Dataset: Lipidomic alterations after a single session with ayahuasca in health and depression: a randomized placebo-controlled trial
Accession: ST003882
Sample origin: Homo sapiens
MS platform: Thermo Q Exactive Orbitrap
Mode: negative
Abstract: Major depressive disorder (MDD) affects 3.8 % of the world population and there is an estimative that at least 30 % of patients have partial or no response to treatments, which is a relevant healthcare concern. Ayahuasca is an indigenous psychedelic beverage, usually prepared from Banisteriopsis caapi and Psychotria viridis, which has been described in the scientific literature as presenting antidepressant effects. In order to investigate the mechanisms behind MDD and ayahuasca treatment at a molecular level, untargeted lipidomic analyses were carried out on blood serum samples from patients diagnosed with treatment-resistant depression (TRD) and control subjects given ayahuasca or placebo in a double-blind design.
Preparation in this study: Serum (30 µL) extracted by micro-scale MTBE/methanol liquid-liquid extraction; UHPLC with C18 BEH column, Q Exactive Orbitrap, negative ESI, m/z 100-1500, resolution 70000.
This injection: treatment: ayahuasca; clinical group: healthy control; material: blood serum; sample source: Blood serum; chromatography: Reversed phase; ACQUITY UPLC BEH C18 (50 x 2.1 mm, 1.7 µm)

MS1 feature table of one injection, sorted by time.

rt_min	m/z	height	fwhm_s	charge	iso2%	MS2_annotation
12.05	185.082	6.4e5	99	-	-
12.05	243.160	5.2e5	102	-	-
12.05	345.156	5.1e5	102	-	-
12.05	186.114	5.0e5	86	-	-
12.05	403.197	4.8e5	66	-	-
12.06	269.249	1.5e6	104	-	-
12.06	199.098	6.7e5	125	-	-
12.06	192.139	6.4e5	95	-	-
12.06	201.077	4.7e5	116	-	-
12.08	255.233	1.4e7	113	-	-
12.08	381.338	8.0e5	90	-	-
12.08	257.140	7.0e5	91	-	-
12.08	315.181	4.6e5	79	-	-
12.09	299.259	2.9e6	115	-	-
12.09	317.161	7.9e5	100	-	-
12.09	315.145	7.2e5	128	-	-
12.09	375.203	5.1e5	93	-	-
12.09	275.150	5.0e5	108	-	-
12.10	298.157	9.8e5	100	-	-
12.12	293.176	1.6e6	105	-	-
12.12	327.254	5.6e5	95	-	-
12.16	281.249	9.3e5	102	-	-
12.17	199.170	2.2e6	104	1	-	C12H23O2-
12.17	285.207	6.0e5	85	-	-
12.17	311.296	5.4e5	68	-	-
12.17	333.156	4.8e5	107	-	-
12.17	389.182	4.6e5	83	-	-
12.18	271.119	5.9e5	121	-	-
12.21	340.203	1.5e6	106	-	-
12.21	269.212	8.1e5	90	-	-	C16H29O3-
12.21	228.205	5.0e5	83	-	-
12.22	299.150	7.7e5	102	-	-
12.24	393.171	1.1e6	130	-	-
12.28	339.200	7.1e6	114	-	-
12.28	312.172	2.4e6	105	-	-
12.28	339.290	1.0e6	92	-	-
12.29	407.187	1.1e6	109	-	-
12.31	207.012	1.8e6	117	-	-
12.32	265.148	2.2e6	104	-	-	C12H25O4S-
12.32	373.187	7.0e5	92	-	-
12.32	331.140	5.9e5	123	-	-
12.33	289.129	4.6e5	115	-	-
12.34	129.056	9.6e5	134	-	-	C6H9O3-
12.34	300.263	6.3e5	100	-	-
12.35	273.135	8.4e5	110	-	-
12.35	185.155	8.3e5	106	-	-
12.35	279.039	8.3e5	122	-	-
12.35	401.218	5.6e5	105	-	-
12.37	185.028	1.7e6	110	-	-	C8H9O3S-
12.37	259.155	6.1e5	110	-	-
12.38	297.153	5.5e6	107	-	-
12.39	326.188	2.5e6	111	1	-
12.39	279.918	6.5e5	10	-	-
12.39	366.271	4.9e5	85	-	-
12.41	341.196	5.9e5	79	-	-
12.43	139.007	1.4e6	109	-	-	C3H7O4S-
12.45	311.169	1.3e7	114	-	-	C17H27O3S-
12.50	325.184	1.3e7	116	-	-	C18H29O3S-
12.50	327.180	8.1e5	100	-	-
12.50	126.987	6.0e5	106	-	-
12.50	259.119	6.0e5	109	-	-
12.51	124.991	1.1e7	116	-	-
12.51	313.165	9.1e5	118	-	-
12.51	226.145	6.8e5	83	-	-
12.52	405.268	6.0e5	73	-	-
12.56	365.137	4.6e5	62	-	-
12.61	257.103	5.0e5	118	-	-
12.69	215.093	9.8e5	119	-	-
12.81	248.080	5.4e5	41	-	-
12.83	112.986	5.3e6	131	-	-	C2F3O2-
12.83	353.137	4.5e5	62	-	-
12.85	239.096	9.5e5	107	-	-
12.95	182.930	1.5e6	15	-	-
12.98	204.000	6.4e5	36	-	-
12.98	184.927	6.2e5	15	-	-
12.98	178.978	4.6e5	44	-	-
13.00	209.949	1.3e7	16	1	14
13.01	195.933	1.0e6	35	-	-
13.01	129.019	6.1e5	51	-	-
13.01	198.908	6.1e5	16	-	-
13.02	171.889	5.9e5	14	-	-
13.03	225.927	8.4e5	22	-	-
13.04	170.911	5.5e5	27	-	-
13.04	510.329	5.4e5	47	-	-
13.04	173.004	4.8e5	22	-	-
13.05	168.914	8.8e5	32	-	-
13.07	485.307	4.7e5	24	-	-
13.08	273.098	7.3e5	12	-	-
13.09	540.321	9.2e5	27	-	-
13.09	144.045	5.5e5	136	-	-
13.10	483.310	1.0e6	33	-	-
13.10	514.305	4.7e5	14	-	-
13.11	188.035	5.8e5	17	-	-
13.14	441.263	1.0e7	19	1	39
13.14	468.282	6.0e6	23	1	8
13.14	591.280	4.6e5	20	-	-
13.15	353.014	1.4e6	22	1	47
13.15	513.302	1.1e6	24	-	-
13.15	245.103	9.6e5	23	-	-
13.15	380.033	5.2e5	15	-	-
